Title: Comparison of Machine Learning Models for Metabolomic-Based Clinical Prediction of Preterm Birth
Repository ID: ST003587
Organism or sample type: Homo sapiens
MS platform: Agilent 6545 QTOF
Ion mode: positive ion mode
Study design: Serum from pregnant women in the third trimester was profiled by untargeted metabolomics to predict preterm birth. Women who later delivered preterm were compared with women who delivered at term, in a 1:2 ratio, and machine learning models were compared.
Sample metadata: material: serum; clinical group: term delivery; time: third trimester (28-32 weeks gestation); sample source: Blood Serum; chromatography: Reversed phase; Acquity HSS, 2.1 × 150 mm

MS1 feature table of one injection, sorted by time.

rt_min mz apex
4.26 521.749 4.4e2
4.26 504.777 3.7e2
4.26 229.104 1.2e3
4.26 670.376 6.9e2
4.26 116.550 3.7e2
4.26 207.063 3.6e2
4.27 555.313 3.9e2
4.27 463.863 3.5e2
4.27 632.300 1.7e3
4.27 811.455 9.7e2
4.27 303.156 9.0e2
4.27 705.392 8.2e2
4.27 727.436 3.4e2
4.28 203.138 4.5e2
4.28 175.073 4.5e2
4.28 434.519 4.4e2
4.28 361.152 4.4e2
4.28 686.808 4.4e2
4.28 223.144 1.6e3
4.28 75.010 4.7e2
4.28 463.529 4.6e2
4.28 177.051 4.4e2
4.29 314.217 1.2e3
4.29 208.094 6.0e2
4.29 169.086 5.3e2
4.29 225.074 3.4e2
4.29 714.401 3.0e2
4.30 227.089 1.3e3
4.30 737.418 1.1e3
4.30 768.432 7.7e2
4.30 245.135 6.1e2
4.30 91.006 4.7e2
4.30 297.190 4.2e2
4.30 450.743 4.7e2
4.30 765.419 4.4e2
4.30 513.268 3.9e2
4.30 668.361 3.2e2
4.30 418.229 3.2e2
4.31 238.180 1.8e3
4.31 191.068 1.3e3
4.31 363.198 1.6e3
4.31 194.115 1.2e3
4.31 552.314 6.6e2
4.32 209.078 1.0e3
4.32 432.279 8.2e2
4.32 723.402 3.5e2
4.32 876.484 3.2e2
4.32 456.249 7.8e2
4.32 224.126 5.6e2
4.32 654.369 3.1e2
4.32 635.847 3.0e2
4.33 441.738 6.9e2
4.33 372.220 4.2e2
4.33 706.395 3.4e2
4.33 196.050 1.0e3
4.33 560.312 5.0e2
4.33 923.525 4.6e2
4.33 620.340 4.0e2
4.33 539.274 3.5e2
4.34 878.497 1.8e3
4.34 251.125 1.2e3
4.34 176.065 8.5e2
4.34 386.204 6.9e2
4.34 165.102 5.0e2
4.34 89.939 3.8e2
4.34 430.747 3.7e2
4.35 501.871 9.6e2
4.35 125.071 6.8e2
4.35 816.460 5.3e2
4.35 376.656 5.3e2
4.35 214.105 5.2e2
4.35 198.046 3.8e2
4.35 400.219 8.7e2
4.35 419.756 6.9e2
4.35 744.320 6.3e2
4.35 781.444 6.0e2
4.35 489.223 5.3e2
4.35 746.419 5.1e2
4.36 763.434 1.9e3
4.36 442.239 4.1e2
4.36 583.309 3.8e2
4.36 505.272 4.0e2
4.36 502.539 3.4e2
4.37 139.075 1.4e3
4.37 247.141 8.8e2
4.37 283.114 3.0e2
4.37 721.387 3.7e2
4.38 114.091 9.3e2
4.38 77.998 3.5e2
4.38 497.272 1.8e3
4.38 764.436 9.6e2
4.38 246.023 4.7e2
4.38 243.120 3.8e2
4.38 285.130 3.0e2
4.39 303.141 1.1e3
4.39 166.122 6.5e2
4.39 161.058 4.7e2
4.39 451.214 3.9e2
4.40 239.088 9.1e2
4.40 528.290 5.3e2
4.40 293.083 3.4e2
4.40 506.778 5.0e2
4.41 497.774 8.4e2
4.41 235.070 6.1e2
4.41 478.309 5.0e2
4.41 427.754 4.2e2
4.41 107.966 3.3e2
4.41 377.178 3.4e2
4.42 477.306 1.6e3
4.42 303.166 6.2e2
4.42 848.487 5.9e2
4.43 223.094 1.9e3
4.43 231.090 5.1e2
4.43 225.073 4.9e2
4.43 109.101 3.9e2
4.43 765.437 3.3e2
4.43 506.277 7.9e2
4.43 169.120 6.6e2
4.43 69.070 5.2e2
4.43 63.003 4.1e2
4.43 420.733 3.6e2
4.44 486.281 6.0e2
4.44 663.382 4.4e2
4.44 183.101 4.3e2
4.44 990.567 3.7e2
4.45 263.116 5.1e2
4.45 283.114 4.4e2
4.45 347.159 3.7e2
4.45 529.296 3.7e2
4.46 191.068 9.8e2
4.46 248.125 8.4e2
4.46 394.167 4.7e2
4.46 475.792 3.8e2
4.46 615.847 3.5e2
4.46 597.345 3.4e2
4.46 666.381 3.3e2
4.46 892.511 4.0e2
4.46 90.976 3.7e2
4.47 257.099 8.5e2
4.47 989.564 6.4e2
4.47 193.083 1.1e3
4.47 476.303 7.6e2
4.47 483.287 4.0e2
4.47 584.326 3.7e2
4.48 561.811 9.0e2
4.48 258.131 8.1e2
4.48 285.130 1.1e3
4.48 973.562 4.8e2
4.48 494.275 3.7e2
4.48 486.783 3.4e2
4.49 874.502 1.4e3
4.49 407.224 9.0e2
4.49 125.986 8.7e2
4.49 341.216 6.4e2
4.49 583.824 4.8e2
4.49 126.091 4.8e2
4.49 70.513 3.8e2
4.49 286.200 3.8e2
4.49 212.118 3.1e2
4.50 553.308 1.3e3
4.50 475.290 6.7e2
4.50 254.136 6.4e2
4.50 240.180 5.3e2
4.50 567.318 3.8e2
4.50 289.152 3.3e2
4.51 175.075 5.5e2
4.51 241.104 1.8e3
4.51 77.998 4.1e2
4.51 179.067 3.2e2
4.52 258.242 4.7e2
4.52 552.806 1.6e3
4.52 174.128 1.2e3
4.52 156.081 1.1e3
4.52 120.081 6.4e2
4.52 344.194 5.5e2
4.52 531.326 4.1e2
4.52 731.407 3.9e2
4.53 562.313 6.2e2
4.53 511.287 7.0e2
4.53 541.815 5.2e2
4.53 560.808 4.3e2
4.53 101.059 3.8e2
4.54 639.358 5.2e2
4.54 727.412 3.3e2
4.54 608.340 1.7e3
4.54 192.099 1.3e3
4.54 567.329 7.7e2
4.54 530.824 5.9e2
4.54 553.810 5.3e2
4.54 504.279 4.5e2
4.54 857.486 3.7e2
4.54 738.419 3.2e2
4.54 289.157 3.1e2
4.55 514.306 7.7e2
4.55 236.097 6.5e2
4.55 166.086 4.5e2
4.55 565.283 3.0e2
4.56 229.105 6.8e2
4.56 269.099 5.6e2
4.56 559.814 5.3e2
4.56 170.117 4.8e2
4.56 623.354 3.6e2
4.57 210.110 8.0e2
4.57 253.141 4.5e2
4.57 589.377 4.4e2
4.57 248.125 1.5e3
4.57 616.342 4.3e2
4.57 538.821 3.9e2
4.57 639.860 3.2e2
4.58 386.204 1.4e3
4.58 313.664 5.6e2
4.58 295.114 3.7e2
4.58 588.374 1.6e3
4.58 617.345 9.1e2
4.58 224.127 8.8e2
4.58 249.109 4.5e2
4.58 605.341 3.5e2
4.59 358.209 1.0e3
4.59 294.690 7.5e2
4.59 560.315 4.6e2
4.59 211.094 1.9e3
4.59 608.842 9.3e2
4.59 986.570 5.5e2
4.59 217.143 5.0e2
4.60 566.330 1.8e3
4.60 196.095 7.7e2
4.61 212.072 7.0e2
4.61 347.166 7.9e2
4.61 609.344 5.3e2
4.61 520.332 4.1e2
4.62 402.235 1.3e3
4.62 663.874 1.3e3
4.62 481.277 5.5e2
4.62 618.349 3.1e2
4.62 117.549 1.0e3
4.62 199.131 7.7e2
4.62 985.569 7.5e2
4.62 597.348 4.6e2
4.63 138.062 6.9e2
4.63 309.130 3.3e2
4.63 211.144 1.5e3
4.63 128.106 7.7e2
4.63 150.089 7.6e2
4.63 331.210 7.5e2
4.63 239.070 5.7e2
4.63 586.357 4.8e2
4.63 615.347 4.8e2
4.63 641.891 4.3e2
4.63 695.393 4.0e2
4.64 239.088 1.3e3
4.64 597.850 3.7e2
4.64 227.088 3.5e2
4.64 82.022 3.3e2
4.64 107.966 3.3e2
4.64 664.376 1.1e3
4.64 930.547 9.3e2
4.64 100.112 3.3e2
4.65 225.073 1.0e3
4.65 476.267 6.1e2
4.65 451.250 3.9e2
4.65 652.883 3.7e2
4.65 205.084 3.6e2
4.65 469.277 6.2e2
4.65 531.801 5.8e2
4.65 221.078 5.2e2
4.65 615.849 3.9e2
4.65 960.555 3.3e2
4.66 664.878 5.5e2
4.66 63.003 4.1e2
4.66 876.503 3.0e2
4.67 679.388 3.1e2
4.67 265.104 6.9e2
4.67 694.892 5.4e2
4.67 129.090 4.2e2
4.67 642.392 3.6e2
4.67 212.098 3.5e2
4.68 183.063 1.2e3
4.68 385.242 6.3e2
4.68 205.045 4.5e2
4.68 842.475 3.6e2
4.68 672.879 9.3e2
4.68 750.426 5.3e2
4.69 77.998 3.2e2
4.69 700.445 3.0e2
4.69 719.408 1.4e3
4.69 286.237 1.2e3
4.69 622.355 5.2e2
4.69 400.219 3.5e2
4.69 849.486 3.1e2
4.70 625.374 1.1e3
4.70 217.143 1.0e3
4.70 261.156 8.7e2
4.70 931.542 3.6e2
4.70 728.413 1.0e3
4.70 699.440 6.4e2
4.70 273.130 4.9e2
4.70 671.382 4.9e2
4.70 679.886 4.0e2
4.71 229.107 1.7e3
4.71 267.120 1.7e3
4.71 774.942 1.1e3
4.71 163.550 1.0e3
4.71 784.950 4.2e2
4.71 291.081 3.6e2
4.71 143.036 3.4e2
4.71 137.054 3.4e2
4.72 719.910 1.1e3
4.72 189.050 5.1e2
4.72 734.421 4.4e2
4.72 143.117 4.2e2
4.72 532.302 4.2e2
4.72 735.921 3.8e2
4.72 112.533 3.7e2
4.72 369.198 3.6e2
4.72 727.909 3.6e2
4.72 697.926 3.0e2
4.72 283.151 8.5e2
4.72 350.225 6.6e2
4.72 414.235 5.9e2
4.72 959.555 4.9e2
4.72 471.736 3.9e2
4.72 671.877 3.9e2
4.72 455.261 3.7e2
4.72 777.448 3.6e2
4.73 736.441 1.2e3
4.73 103.054 6.0e2
4.73 805.960 4.6e2
4.73 63.003 3.3e2
4.73 335.136 1.8e3
4.73 727.411 5.4e2
4.73 697.424 4.3e2
4.73 680.390 3.6e2
4.73 211.131 3.5e2
4.73 564.357 3.4e2
4.74 784.449 8.5e2
4.74 452.736 5.0e2
4.74 750.928 4.2e2
4.74 238.180 9.5e2
4.74 670.881 5.2e2
4.74 219.099 3.4e2
4.74 888.515 3.2e2
4.75 775.444 1.2e3
4.75 283.114 7.0e2
4.75 279.096 4.7e2
4.75 483.276 1.0e3
4.75 783.947 9.2e2
4.75 587.335 7.8e2
4.75 782.945 5.0e2
4.75 461.218 4.6e2
4.75 216.099 4.3e2
4.75 845.488 3.9e2
4.75 416.750 3.7e2
4.75 453.238 3.2e2
4.76 677.398 1.6e3
4.76 921.428 4.3e2
4.76 289.160 3.7e2
4.76 424.732 3.2e2
4.77 830.978 9.8e2
4.77 839.481 8.9e2
4.77 405.759 7.4e2
4.77 592.345 7.0e2
4.77 253.140 5.4e2
4.77 168.138 1.0e3
4.77 363.478 4.7e2
4.77 597.764 3.5e2
4.77 917.028 3.5e2
4.78 218.115 6.8e2
4.78 525.740 5.7e2
4.78 830.476 1.3e3
4.78 839.982 7.1e2
4.78 329.156 7.0e2
4.78 678.395 6.7e2
4.78 775.946 5.4e2
4.78 481.276 3.8e2
4.78 790.455 3.2e2
4.79 251.125 1.1e3
4.79 554.249 5.9e2
4.79 382.485 5.1e2
4.79 427.741 5.0e2
4.79 251.174 9.0e2
4.79 642.869 6.6e2
4.79 861.493 5.3e2
4.79 781.949 4.7e2
4.79 726.917 4.4e2
4.79 894.014 4.1e2
4.80 126.091 1.1e3
4.80 391.192 5.7e2
4.80 973.564 4.8e2
4.80 783.445 4.3e2
4.80 733.423 4.0e2
4.80 121.088 3.8e2
4.80 846.989 3.4e2
4.80 211.143 9.8e2
4.80 666.269 5.3e2
4.80 791.456 5.0e2
4.80 896.017 3.8e2
4.80 514.306 3.2e2
4.81 886.010 7.8e2
4.81 726.415 5.5e2
4.81 261.156 5.3e2
